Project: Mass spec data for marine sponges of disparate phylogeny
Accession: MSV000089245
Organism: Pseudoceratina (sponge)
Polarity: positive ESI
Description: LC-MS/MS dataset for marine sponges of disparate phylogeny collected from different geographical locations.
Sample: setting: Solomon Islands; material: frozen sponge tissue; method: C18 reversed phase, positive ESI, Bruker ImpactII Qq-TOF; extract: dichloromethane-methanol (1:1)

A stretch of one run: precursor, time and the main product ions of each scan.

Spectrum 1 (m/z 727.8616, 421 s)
```
72.081 / 69,
276.886 / 29,
278.884 / 23,
292.881 / 57,
294.879 / 54,
364.985 / 41,
366.983 / 39,
390.965 / 61,
392.963 / 51,
727.861 / 100
```

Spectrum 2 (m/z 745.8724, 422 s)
```
86.097 / 21,
294.879 / 10,
378.998 / 12,
380.999 / 30,
382.998 / 11,
404.981 / 12,
406.979 / 28,
408.977 / 11,
743.874 / 64,
745.872 / 100
```

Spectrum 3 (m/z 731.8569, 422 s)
```
72.081 / 22,
278.884 / 15,
292.881 / 10,
294.879 / 27,
296.876 / 10,
366.984 / 18,
390.965 / 10,
392.964 / 22,
729.858 / 63,
731.856 / 100
```

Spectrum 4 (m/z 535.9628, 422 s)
```
110.071 / 96,
153.077 / 100,
262.870 / 26,
264.868 / 42,
292.881 / 34,
294.878 / 65,
296.877 / 30,
367.017 / 45,
368.016 / 23,
385.125 / 47
```

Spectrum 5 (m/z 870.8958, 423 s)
```
98.071 / 3,
109.063 / 5,
110.071 / 100,
111.074 / 5,
127.098 / 4,
532.001 / 4,
868.896 / 16,
870.895 / 22
```

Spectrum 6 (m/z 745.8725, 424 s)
```
86.096 / 20,
294.878 / 9,
378.998 / 12,
380.999 / 28,
382.997 / 11,
404.980 / 12,
406.979 / 26,
408.977 / 10,
743.873 / 69,
745.872 / 100
```

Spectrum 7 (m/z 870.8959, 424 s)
```
109.063 / 4,
110.071 / 100,
111.074 / 5,
127.098 / 5,
448.964 / 3,
532.002 / 4,
868.896 / 15,
870.894 / 22
```

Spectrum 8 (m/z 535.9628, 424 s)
```
110.071 / 95,
153.077 / 100,
262.870 / 24,
264.868 / 43,
292.880 / 30,
294.878 / 63,
296.876 / 29,
367.017 / 44,
368.016 / 23,
385.126 / 50
```

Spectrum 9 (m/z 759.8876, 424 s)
```
294.878 / 15,
364.980 / 15,
374.933 / 13,
376.932 / 18,
395.014 / 15,
420.994 / 24,
422.937 / 20,
464.000 / 21,
757.889 / 61,
759.887 / 100
```

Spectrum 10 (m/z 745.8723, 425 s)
```
86.097 / 20,
378.998 / 11,
380.999 / 27,
382.997 / 10,
404.981 / 11,
406.979 / 26,
408.977 / 10,
449.985 / 9,
743.873 / 66,
745.872 / 100
```

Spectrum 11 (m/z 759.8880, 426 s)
```
364.981 / 17,
376.932 / 10,
395.015 / 16,
418.996 / 10,
420.994 / 24,
422.938 / 11,
448.005 / 13,
464.000 / 20,
757.890 / 63,
759.888 / 100
```

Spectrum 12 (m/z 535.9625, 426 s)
```
110.071 / 98,
153.077 / 100,
262.870 / 28,
264.868 / 44,
292.881 / 37,
294.878 / 59,
296.876 / 27,
367.016 / 42,
368.016 / 23,
385.126 / 41
```

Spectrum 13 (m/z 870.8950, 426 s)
```
98.071 / 3,
109.063 / 4,
110.071 / 100,
111.074 / 5,
127.097 / 5,
448.964 / 3,
532.001 / 4,
868.896 / 15,
870.894 / 21
```

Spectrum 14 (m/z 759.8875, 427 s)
```
364.981 / 15,
376.933 / 10,
395.014 / 19,
418.998 / 10,
420.995 / 25,
422.938 / 10,
448.006 / 12,
464.001 / 22,
757.889 / 65,
759.888 / 100
```

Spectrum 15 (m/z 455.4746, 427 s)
```
98.071 / 15,
110.071 / 100,
127.098 / 9,
240.973 / 8,
242.971 / 8,
286.028 / 10,
292.881 / 34,
294.879 / 72,
296.876 / 31,
455.474 / 17
```

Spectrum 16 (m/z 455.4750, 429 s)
```
98.071 / 17,
110.071 / 100,
127.097 / 7,
167.129 / 8,
242.971 / 9,
286.028 / 10,
292.881 / 37,
294.878 / 78,
296.877 / 35,
455.475 / 16
```

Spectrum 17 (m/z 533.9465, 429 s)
```
98.071 / 9,
110.071 / 100,
127.098 / 11,
153.077 / 38,
278.884 / 10,
294.879 / 20,
296.877 / 8,
367.017 / 9,
524.940 / 10,
533.946 / 56
```

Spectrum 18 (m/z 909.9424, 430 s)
```
98.071 / 14,
110.071 / 100,
111.074 / 6,
122.071 / 5,
127.097 / 12,
167.129 / 13,
416.963 / 5,
461.984 / 7,
907.943 / 25,
909.942 / 33
```

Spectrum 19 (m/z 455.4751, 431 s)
```
98.071 / 18,
110.071 / 100,
127.098 / 8,
240.973 / 8,
242.971 / 9,
286.029 / 10,
292.881 / 36,
294.879 / 68,
296.877 / 30,
455.474 / 15
```

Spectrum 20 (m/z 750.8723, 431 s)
```
280.881 / 13,
325.940 / 15,
380.998 / 10,
382.997 / 13,
406.978 / 9,
408.977 / 15,
746.875 / 13,
747.870 / 100,
748.873 / 37,
750.871 / 9
```

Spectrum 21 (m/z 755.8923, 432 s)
```
276.885 / 48,
278.884 / 49,
335.960 / 96,
337.957 / 100,
418.996 / 23,
420.941 / 24,
422.937 / 23,
462.002 / 32,
464.000 / 34,
755.891 / 68
```

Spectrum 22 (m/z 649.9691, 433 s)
```
86.096 / 17,
198.975 / 9,
200.973 / 7,
379.001 / 19,
380.999 / 38,
382.002 / 5,
382.997 / 11,
406.979 / 6,
647.970 / 32,
649.968 / 100
```

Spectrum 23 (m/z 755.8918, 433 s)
```
276.886 / 52,
278.884 / 54,
335.960 / 99,
337.957 / 100,
418.997 / 21,
420.940 / 27,
422.937 / 23,
462.002 / 35,
464.000 / 32,
755.892 / 56
```

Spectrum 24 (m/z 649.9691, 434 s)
```
86.097 / 19,
198.975 / 9,
200.973 / 7,
379.002 / 20,
381.000 / 38,
382.003 / 5,
382.998 / 12,
406.979 / 7,
647.971 / 33,
649.969 / 100
```

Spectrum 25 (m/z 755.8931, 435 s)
```
276.886 / 56,
278.884 / 59,
335.959 / 100,
337.957 / 98,
418.996 / 22,
420.940 / 27,
422.938 / 27,
462.003 / 26,
464.000 / 27,
755.892 / 56
```

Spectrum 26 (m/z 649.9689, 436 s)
```
86.097 / 22,
198.975 / 10,
200.973 / 8,
379.002 / 23,
381.000 / 42,
382.003 / 6,
382.998 / 13,
406.979 / 8,
647.970 / 34,
649.969 / 100
```

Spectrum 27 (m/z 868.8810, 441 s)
```
95.060 / 100,
110.071 / 14,
112.087 / 40,
138.066 / 74,
264.869 / 11,
527.989 / 15,
529.986 / 33,
531.985 / 12,
866.881 / 33,
868.879 / 51
```

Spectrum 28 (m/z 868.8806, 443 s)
```
95.060 / 100,
110.071 / 17,
112.087 / 33,
138.066 / 63,
264.868 / 10,
527.988 / 13,
529.986 / 31,
531.984 / 13,
866.880 / 36,
868.879 / 52
```

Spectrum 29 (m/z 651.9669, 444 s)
```
86.096 / 23,
198.975 / 8,
200.973 / 10,
379.001 / 10,
380.999 / 39,
382.003 / 6,
382.998 / 20,
648.973 / 7,
649.968 / 97,
651.966 / 100
```

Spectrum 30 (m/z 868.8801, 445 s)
```
95.060 / 100,
110.071 / 18,
112.087 / 37,
138.066 / 70,
294.879 / 10,
527.988 / 11,
529.985 / 32,
531.983 / 12,
866.881 / 38,
868.879 / 59
```

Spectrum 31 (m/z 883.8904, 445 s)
```
109.063 / 5,
110.071 / 100,
111.074 / 5,
127.098 / 5,
153.077 / 7,
461.959 / 3,
519.017 / 4,
544.997 / 5,
881.892 / 21,
883.890 / 31
```

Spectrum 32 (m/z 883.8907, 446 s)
```
109.063 / 7,
110.071 / 100,
111.074 / 6,
127.098 / 6,
153.077 / 9,
461.959 / 4,
519.017 / 4,
544.996 / 6,
881.891 / 19,
883.889 / 28
```

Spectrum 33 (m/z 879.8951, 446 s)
```
109.063 / 6,
110.071 / 100,
111.074 / 4,
127.098 / 5,
153.077 / 7,
459.961 / 3,
461.959 / 3,
542.998 / 4,
544.996 / 5,
879.893 / 9
```

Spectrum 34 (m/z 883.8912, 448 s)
```
109.063 / 6,
110.071 / 100,
111.074 / 6,
127.098 / 5,
153.077 / 8,
461.959 / 4,
519.017 / 4,
544.997 / 6,
881.892 / 17,
883.890 / 26
```

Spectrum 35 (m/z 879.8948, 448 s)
```
109.063 / 6,
110.071 / 100,
111.074 / 4,
127.098 / 5,
153.077 / 8,
517.020 / 3,
519.018 / 3,
542.999 / 5,
544.997 / 5,
879.893 / 9
```

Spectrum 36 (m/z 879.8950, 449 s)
```
109.063 / 6,
110.071 / 100,
111.074 / 4,
127.097 / 5,
153.077 / 7,
461.960 / 3,
519.016 / 3,
542.998 / 5,
544.996 / 5,
879.893 / 8
```

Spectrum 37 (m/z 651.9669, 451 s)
```
86.097 / 37,
198.975 / 13,
200.973 / 13,
379.001 / 19,
380.999 / 52,
382.002 / 8,
382.997 / 28,
406.978 / 9,
649.969 / 98,
651.967 / 100
```

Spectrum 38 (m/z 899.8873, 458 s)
```
96.056 / 6,
97.063 / 65,
109.063 / 100,
110.071 / 52,
126.090 / 16,
127.098 / 6,
153.077 / 15,
154.084 / 7,
897.887 / 30,
899.886 / 38
```

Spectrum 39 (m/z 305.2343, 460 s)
```
98.071 / 5,
110.071 / 100,
111.073 / 3,
305.234 / 32
```

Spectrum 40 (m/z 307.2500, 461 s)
```
98.071 / 4,
110.071 / 100,
111.074 / 6,
305.234 / 15,
307.249 / 48
```

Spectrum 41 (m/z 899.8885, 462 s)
```
96.056 / 6,
97.063 / 49,
109.063 / 100,
110.071 / 45,
125.081 / 6,
126.090 / 15,
153.077 / 14,
154.084 / 7,
897.889 / 25,
899.886 / 33
```

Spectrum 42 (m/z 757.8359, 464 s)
```
84.045 / 22,
291.896 / 21,
292.881 / 71,
293.893 / 23,
294.878 / 69,
374.934 / 97,
376.932 / 100,
420.940 / 60,
422.938 / 61,
757.836 / 39
```

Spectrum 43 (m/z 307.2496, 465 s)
```
110.071 / 100,
111.074 / 6,
307.249 / 55
```

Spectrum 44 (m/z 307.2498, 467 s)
```
98.071 / 4,
110.071 / 100,
111.074 / 5,
307.249 / 49
```

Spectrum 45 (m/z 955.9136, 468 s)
```
109.063 / 5,
110.071 / 95,
111.077 / 8,
203.092 / 13,
205.108 / 100,
206.112 / 10,
935.904 / 5,
937.900 / 8,
953.913 / 16,
955.912 / 26
```

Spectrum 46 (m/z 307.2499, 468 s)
```
98.072 / 3,
110.071 / 100,
111.074 / 5,
307.249 / 49
```

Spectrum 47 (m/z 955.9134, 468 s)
```
109.063 / 4,
110.071 / 99,
111.077 / 7,
203.093 / 13,
205.108 / 100,
206.111 / 11,
935.902 / 5,
937.899 / 7,
953.912 / 17,
955.910 / 25
```

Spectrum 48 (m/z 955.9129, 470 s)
```
109.063 / 5,
110.071 / 100,
111.077 / 7,
203.092 / 12,
205.108 / 99,
206.112 / 11,
935.904 / 4,
937.900 / 8,
953.912 / 15,
955.911 / 24
```

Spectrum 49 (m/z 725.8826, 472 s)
```
86.097 / 65,
276.886 / 16,
278.883 / 15,
321.944 / 18,
379.002 / 100,
381.000 / 85,
382.997 / 15,
725.883 / 86
```

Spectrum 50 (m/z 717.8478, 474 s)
```
84.044 / 31,
276.886 / 37,
278.884 / 99,
280.882 / 40,
292.881 / 25,
294.879 / 62,
296.877 / 22,
406.943 / 24,
715.853 / 81,
717.844 / 100
```

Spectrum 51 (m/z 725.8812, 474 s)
```
86.096 / 40,
276.886 / 20,
278.884 / 19,
321.945 / 13,
379.002 / 100,
380.004 / 13,
381.000 / 86,
383.000 / 16,
406.979 / 13,
725.882 / 79
```

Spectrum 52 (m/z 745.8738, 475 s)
```
86.096 / 33,
294.879 / 17,
379.002 / 26,
381.000 / 62,
382.998 / 27,
404.982 / 10,
406.979 / 22,
408.977 / 10,
743.876 / 68,
745.873 / 100
```

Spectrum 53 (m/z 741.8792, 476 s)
```
86.097 / 54,
292.880 / 34,
294.879 / 28,
337.957 / 17,
379.002 / 100,
381.000 / 94,
382.998 / 17,
404.981 / 39,
406.979 / 42,
741.879 / 92
```

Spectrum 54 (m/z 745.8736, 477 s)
```
86.096 / 35,
294.879 / 18,
379.002 / 27,
381.000 / 72,
382.998 / 22,
404.981 / 11,
406.979 / 27,
408.977 / 9,
743.875 / 62,
745.873 / 100
```

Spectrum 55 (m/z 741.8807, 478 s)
```
86.097 / 53,
292.881 / 21,
294.879 / 28,
337.958 / 18,
379.001 / 100,
380.999 / 93,
382.996 / 16,
404.980 / 39,
406.979 / 35,
741.881 / 62
```

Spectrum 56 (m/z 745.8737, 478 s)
```
86.096 / 32,
294.879 / 17,
379.001 / 25,
380.999 / 66,
382.997 / 25,
404.981 / 10,
406.979 / 27,
408.978 / 10,
743.874 / 64,
745.872 / 100
```

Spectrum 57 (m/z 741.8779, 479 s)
```
86.096 / 53,
292.881 / 26,
294.879 / 31,
379.002 / 91,
381.000 / 100,
382.997 / 13,
404.981 / 41,
406.979 / 39,
431.991 / 13,
741.877 / 67
```

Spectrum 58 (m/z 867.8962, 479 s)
```
110.071 / 100,
111.074 / 6,
153.077 / 6,
406.943 / 6,
519.019 / 4,
865.897 / 12,
867.895 / 18
```

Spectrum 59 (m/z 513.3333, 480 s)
```
440.316 / 100,
441.321 / 32,
442.323 / 5,
513.333 / 13
```

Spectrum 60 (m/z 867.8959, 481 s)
```
110.071 / 100,
111.075 / 5,
127.098 / 4,
153.077 / 9,
406.942 / 6,
519.018 / 5,
865.897 / 15,
867.896 / 22
```

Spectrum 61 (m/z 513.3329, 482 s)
```
438.301 / 4,
440.317 / 100,
441.319 / 29,
513.333 / 15
```

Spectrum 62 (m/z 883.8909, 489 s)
```
110.071 / 100,
111.075 / 7,
127.098 / 5,
153.077 / 8,
422.937 / 6,
461.959 / 5,
519.016 / 5,
544.997 / 4,
881.892 / 14,
883.891 / 23
```

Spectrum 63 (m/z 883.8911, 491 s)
```
110.071 / 100,
127.097 / 5,
153.077 / 7,
422.939 / 5,
519.018 / 6,
881.892 / 13,
883.890 / 22
```

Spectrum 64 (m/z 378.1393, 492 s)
```
98.071 / 26,
110.071 / 99,
111.073 / 5,
127.097 / 15,
378.138 / 100
```

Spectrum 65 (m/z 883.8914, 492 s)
```
110.071 / 100,
111.074 / 7,
127.098 / 5,
153.078 / 7,
422.938 / 4,
461.960 / 5,
519.018 / 6,
544.996 / 4,
881.893 / 14,
883.890 / 22
```

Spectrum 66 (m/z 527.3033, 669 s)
```
184.073 / 9,
200.972 / 7,
244.033 / 7,
246.031 / 7,
282.279 / 100,
283.282 / 20,
301.090 / 7,
303.089 / 7,
525.305 / 46,
527.303 / 50
```

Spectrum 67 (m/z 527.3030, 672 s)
```
184.074 / 5,
200.973 / 5,
244.033 / 8,
246.031 / 8,
282.279 / 100,
283.283 / 19,
301.091 / 7,
303.089 / 6,
525.305 / 42,
527.303 / 43
```

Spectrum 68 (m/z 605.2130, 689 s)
```
86.097 / 29,
270.048 / 4,
381.000 / 6,
603.216 / 44,
605.214 / 100
```

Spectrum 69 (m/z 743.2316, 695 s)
```
110.071 / 95,
127.097 / 6,
153.077 / 17,
282.278 / 100,
283.281 / 21,
459.961 / 10,
461.958 / 20,
463.957 / 10,
741.233 / 28,
743.230 / 58
```

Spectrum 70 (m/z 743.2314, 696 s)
```
110.071 / 100,
127.098 / 5,
153.076 / 15,
282.279 / 98,
283.282 / 18,
459.960 / 10,
461.959 / 22,
463.958 / 9,
741.233 / 22,
743.231 / 48
```

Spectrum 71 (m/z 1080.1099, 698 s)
```
98.071 / 31,
110.071 / 100,
111.073 / 5,
125.082 / 7,
127.097 / 80,
137.082 / 9,
376.931 / 5,
741.218 / 5,
1078.111 / 18,
1080.111 / 30
```

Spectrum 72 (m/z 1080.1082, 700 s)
```
98.071 / 27,
110.071 / 100,
111.074 / 5,
125.082 / 6,
127.097 / 74,
137.082 / 9,
376.932 / 6,
741.215 / 5,
1078.112 / 20,
1080.110 / 33
```

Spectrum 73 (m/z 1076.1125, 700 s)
```
98.071 / 26,
110.071 / 100,
111.074 / 4,
125.082 / 7,
127.097 / 76,
137.082 / 8,
374.934 / 4,
376.931 / 6,
741.217 / 6,
1076.115 / 11
```

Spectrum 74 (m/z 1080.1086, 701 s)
```
98.071 / 28,
110.071 / 100,
111.074 / 5,
125.081 / 7,
127.097 / 74,
137.082 / 8,
376.932 / 6,
741.217 / 5,
1078.112 / 25,
1080.110 / 38
```

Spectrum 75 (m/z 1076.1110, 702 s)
```
98.071 / 26,
109.063 / 4,
110.071 / 100,
125.082 / 7,
127.097 / 79,
137.082 / 9,
374.934 / 4,
376.932 / 5,
741.215 / 6,
1076.114 / 12
```

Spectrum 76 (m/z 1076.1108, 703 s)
```
98.071 / 29,
110.071 / 100,
111.073 / 4,
125.082 / 8,
127.097 / 76,
137.082 / 10,
374.933 / 4,
376.932 / 5,
741.216 / 5,
1076.112 / 10
```

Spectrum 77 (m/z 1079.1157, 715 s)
```
95.060 / 27,
110.071 / 12,
112.086 / 100,
113.090 / 7,
122.071 / 4,
127.097 / 8,
376.931 / 7,
516.009 / 6,
1077.119 / 10,
1079.115 / 16
```

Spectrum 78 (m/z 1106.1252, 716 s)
```
98.071 / 26,
110.071 / 100,
111.074 / 5,
125.082 / 8,
127.097 / 72,
128.101 / 5,
137.082 / 10,
376.932 / 7,
1104.130 / 28,
1106.127 / 46
```

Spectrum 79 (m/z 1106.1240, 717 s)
```
98.071 / 26,
110.071 / 100,
111.074 / 6,
125.082 / 8,
127.097 / 75,
137.082 / 9,
376.932 / 7,
767.233 / 7,
1104.129 / 30,
1106.127 / 47
```

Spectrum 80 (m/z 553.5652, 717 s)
```
98.071 / 26,
110.071 / 100,
127.098 / 30,
184.073 / 54,
292.880 / 40,
294.879 / 76,
296.877 / 33,
308.294 / 21,
551.321 / 18,
553.566 / 43
```

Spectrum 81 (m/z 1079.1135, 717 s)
```
95.060 / 25,
110.071 / 8,
112.087 / 100,
113.089 / 4,
122.071 / 5,
127.097 / 6,
376.932 / 6,
516.006 / 7,
1077.118 / 9,
1079.117 / 16
```

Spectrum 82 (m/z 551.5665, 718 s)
```
98.071 / 30,
110.071 / 89,
127.097 / 33,
184.073 / 100,
240.973 / 10,
242.971 / 7,
292.881 / 37,
294.879 / 65,
296.877 / 27,
308.295 / 15
```

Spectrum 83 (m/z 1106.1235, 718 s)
```
98.071 / 29,
110.071 / 100,
125.082 / 8,
127.097 / 81,
137.082 / 8,
376.932 / 7,
767.233 / 7,
1102.131 / 5,
1104.130 / 31,
1106.128 / 49
```

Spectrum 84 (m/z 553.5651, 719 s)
```
98.071 / 14,
110.071 / 54,
127.097 / 19,
184.073 / 100,
292.880 / 21,
294.878 / 40,
296.877 / 20,
308.295 / 9,
551.322 / 8,
553.566 / 21
```

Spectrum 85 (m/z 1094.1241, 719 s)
```
98.071 / 27,
110.071 / 100,
125.082 / 8,
127.097 / 76,
137.082 / 8,
376.932 / 7,
755.233 / 7,
1090.130 / 6,
1092.128 / 36,
1094.127 / 58
```

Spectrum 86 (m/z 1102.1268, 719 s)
```
98.071 / 29,
110.071 / 100,
111.074 / 6,
125.082 / 9,
127.097 / 76,
137.082 / 9,
767.233 / 6,
1098.126 / 15,
1099.128 / 8,
1102.131 / 12
```

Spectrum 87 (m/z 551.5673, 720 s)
```
98.071 / 13,
110.071 / 45,
127.097 / 14,
184.073 / 100,
185.076 / 6,
292.880 / 13,
294.879 / 34,
296.877 / 23,
308.295 / 8,
548.566 / 11
```

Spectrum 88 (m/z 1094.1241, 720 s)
```
98.071 / 31,
110.071 / 100,
125.082 / 9,
127.097 / 79,
137.082 / 10,
376.932 / 7,
755.232 / 9,
1090.129 / 7,
1092.127 / 44,
1094.126 / 69
```

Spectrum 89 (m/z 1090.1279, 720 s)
```
98.071 / 26,
110.071 / 100,
125.082 / 7,
127.097 / 76,
137.082 / 9,
374.934 / 6,
376.932 / 6,
753.234 / 6,
755.232 / 8,
1090.129 / 19
```

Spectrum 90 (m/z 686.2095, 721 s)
```
98.071 / 32,
110.071 / 100,
111.074 / 6,
127.097 / 42,
137.082 / 7,
305.912 / 4,
307.911 / 9,
461.996 / 5,
684.211 / 22,
686.210 / 49
```

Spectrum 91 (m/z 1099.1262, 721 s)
```
98.071 / 27,
110.071 / 100,
111.073 / 8,
125.082 / 7,
127.097 / 73,
137.082 / 9,
1095.129 / 40,
1096.125 / 80,
1097.127 / 39,
1099.126 / 11
```

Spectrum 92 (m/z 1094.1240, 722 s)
```
98.071 / 32,
110.071 / 100,
125.082 / 8,
127.097 / 79,
137.082 / 10,
376.932 / 7,
755.232 / 10,
1090.129 / 8,
1092.128 / 48,
1094.126 / 76
```

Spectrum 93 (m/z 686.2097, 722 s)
```
98.071 / 30,
110.071 / 100,
111.074 / 4,
127.097 / 43,
137.081 / 7,
305.914 / 4,
307.910 / 8,
461.997 / 5,
684.212 / 23,
686.209 / 45
```

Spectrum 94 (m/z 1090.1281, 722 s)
```
98.071 / 27,
110.071 / 100,
125.081 / 8,
127.097 / 75,
137.082 / 9,
374.934 / 6,
376.931 / 7,
753.234 / 7,
755.231 / 9,
1090.129 / 21
```

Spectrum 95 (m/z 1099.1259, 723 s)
```
98.071 / 28,
110.071 / 100,
111.074 / 8,
125.081 / 8,
127.097 / 73,
137.082 / 8,
1095.128 / 42,
1096.124 / 81,
1097.126 / 41,
1099.125 / 11
```

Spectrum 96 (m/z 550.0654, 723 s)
```
98.071 / 31,
110.071 / 100,
127.097 / 33,
184.073 / 69,
292.880 / 27,
294.878 / 86,
296.876 / 47,
547.566 / 40,
548.067 / 25,
548.565 / 35
```

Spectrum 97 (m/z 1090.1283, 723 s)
```
98.071 / 31,
110.071 / 100,
125.082 / 9,
127.097 / 82,
137.082 / 10,
374.934 / 6,
376.932 / 6,
753.234 / 7,
755.233 / 10,
1090.130 / 19
```

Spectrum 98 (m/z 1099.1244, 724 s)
```
98.071 / 27,
110.071 / 100,
111.074 / 7,
125.082 / 7,
127.097 / 71,
137.082 / 8,
1095.129 / 40,
1096.125 / 82,
1097.127 / 40,
1099.125 / 11
```

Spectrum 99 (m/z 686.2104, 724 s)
```
98.071 / 39,
110.071 / 100,
111.074 / 8,
127.097 / 49,
128.101 / 4,
137.081 / 7,
307.910 / 10,
461.996 / 6,
684.212 / 27,
686.209 / 49
```

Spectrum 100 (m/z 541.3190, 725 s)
```
110.071 / 19,
184.073 / 66,
246.030 / 10,
292.880 / 16,
294.878 / 14,
296.294 / 100,
297.297 / 21,
538.386 / 13,
539.320 / 51,
541.319 / 51
```
